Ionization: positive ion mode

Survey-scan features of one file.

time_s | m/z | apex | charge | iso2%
1051 | 547.491 | 4.1e1 | - | -
1051 | 686.426 | 2.7e1 | - | -
1051 | 112.091 | 2.0e1 | - | -
1052 | 655.589 | 4.8e1 | - | -
1052 | 567.554 | 5.5e1 | - | -
1052 | 554.556 | 4.9e1 | - | -
1052 | 679.674 | 4.6e1 | - | -
1052 | 599.531 | 4.6e1 | - | -
1052 | 537.508 | 3.8e1 | - | -
1052 | 730.690 | 3.6e1 | - | -
1052 | 514.519 | 2.2e1 | - | -
1053 | 645.595 | 5.3e1 | - | -
1053 | 571.481 | 5.2e1 | - | -
1053 | 718.685 | 4.8e1 | - | -
1053 | 661.459 | 4.4e1 | - | -
1053 | 668.611 | 4.3e1 | - | -
1053 | 671.600 | 3.8e1 | - | -
1053 | 572.510 | 3.0e1 | - | -
1053 | 273.169 | 2.5e1 | - | -
1053 | 533.479 | 2.3e1 | - | -
1053 | 662.454 | 1.8e1 | - | -
1053 | 607.586 | 5.9e1 | - | -
1053 | 600.525 | 5.1e1 | - | -
1053 | 534.496 | 5.0e1 | - | -
1053 | 445.317 | 3.1e1 | - | -
1053 | 380.323 | 2.0e1 | - | -
1054 | 182.191 | 5.6e1 | - | -
1054 | 765.535 | 3.1e1 | - | -
1054 | 487.365 | 2.9e1 | - | -
1054 | 261.132 | 2.3e1 | - | -
1054 | 741.681 | 2.2e1 | - | -
1054 | 774.709 | 2.1e1 | - | -
1054 | 492.459 | 2.0e1 | - | -
1055 | 172.191 | 5.9e1 | - | -
1055 | 568.564 | 5.8e1 | - | -
1055 | 573.496 | 3.7e1 | - | -
1055 | 519.458 | 3.0e1 | - | -
1055 | 543.447 | 2.7e1 | - | -
1055 | 112.085 | 2.6e1 | - | -
1055 | 599.517 | 3.7e1 | - | -
1055 | 116.107 | 1.8e1 | - | -
1056 | 661.615 | 5.9e1 | - | -
1056 | 614.544 | 5.1e1 | - | -
1056 | 720.673 | 4.5e1 | - | -
1056 | 102.127 | 4.4e1 | - | -
1056 | 522.496 | 4.1e1 | - | -
1056 | 406.323 | 2.8e1 | - | -
1056 | 147.986 | 2.6e1 | - | -
1056 | 795.512 | 1.2e1 | - | -
1056 | 536.507 | 5.8e1 | - | -
1056 | 672.624 | 5.5e1 | - | -
1056 | 445.308 | 3.4e1 | - | -
1056 | 217.100 | 3.1e1 | - | -
1056 | 724.680 | 3.0e1 | - | -
1056 | 429.310 | 2.9e1 | - | -
1056 | 699.634 | 2.8e1 | - | -
1057 | 145.984 | 4.8e1 | - | -
1057 | 141.141 | 4.2e1 | - | -
1057 | 129.990 | 3.5e1 | - | -
1057 | 380.335 | 3.2e1 | - | -
1057 | 401.933 | 1.6e1 | - | -
1057 | 574.522 | 4.8e1 | - | -
1057 | 659.601 | 4.8e1 | - | -
1057 | 553.533 | 4.4e1 | - | -
1057 | 733.708 | 2.3e1 | - | -
1058 | 158.965 | 5.0e1 | - | -
1058 | 691.519 | 3.9e1 | - | -
1058 | 533.469 | 3.5e1 | - | -
1058 | 362.926 | 2.5e1 | - | -
1058 | 265.964 | 5.8e1 | - | -
1058 | 628.551 | 5.5e1 | - | -
1058 | 734.690 | 4.6e1 | - | -
1058 | 573.506 | 4.5e1 | - | -
1058 | 669.601 | 4.1e1 | - | -
1058 | 430.912 | 3.0e1 | - | -
1058 | 752.523 | 2.0e1 | - | -
1059 | 682.633 | 5.8e1 | - | -
1059 | 627.564 | 4.2e1 | - | -
1059 | 685.617 | 3.5e1 | - | -
1059 | 615.546 | 5.0e1 | - | -
1059 | 702.672 | 4.9e1 | - | -
1059 | 574.511 | 4.6e1 | - | -
1059 | 587.512 | 4.2e1 | - | -
1059 | 742.660 | 3.7e1 | - | -
1059 | 754.714 | 2.7e1 | - | -
1059 | 541.549 | 2.4e1 | - | -
1059 | 481.435 | 2.3e1 | - | -
1060 | 704.686 | 5.3e1 | - | -
1060 | 716.672 | 5.0e1 | - | -
1060 | 399.302 | 2.1e1 | - | -
1060 | 579.558 | 5.9e1 | - | -
1060 | 535.481 | 3.9e1 | - | -
1060 | 357.262 | 3.5e1 | - | -
1060 | 520.472 | 3.4e1 | - | -
1060 | 756.665 | 3.2e1 | - | -
1060 | 543.455 | 2.8e1 | - | -
1060 | 385.292 | 2.7e1 | - | -
1060 | 774.688 | 1.9e1 | - | -
1061 | 550.524 | 5.7e1 | - | -
1061 | 661.630 | 5.6e1 | - | -
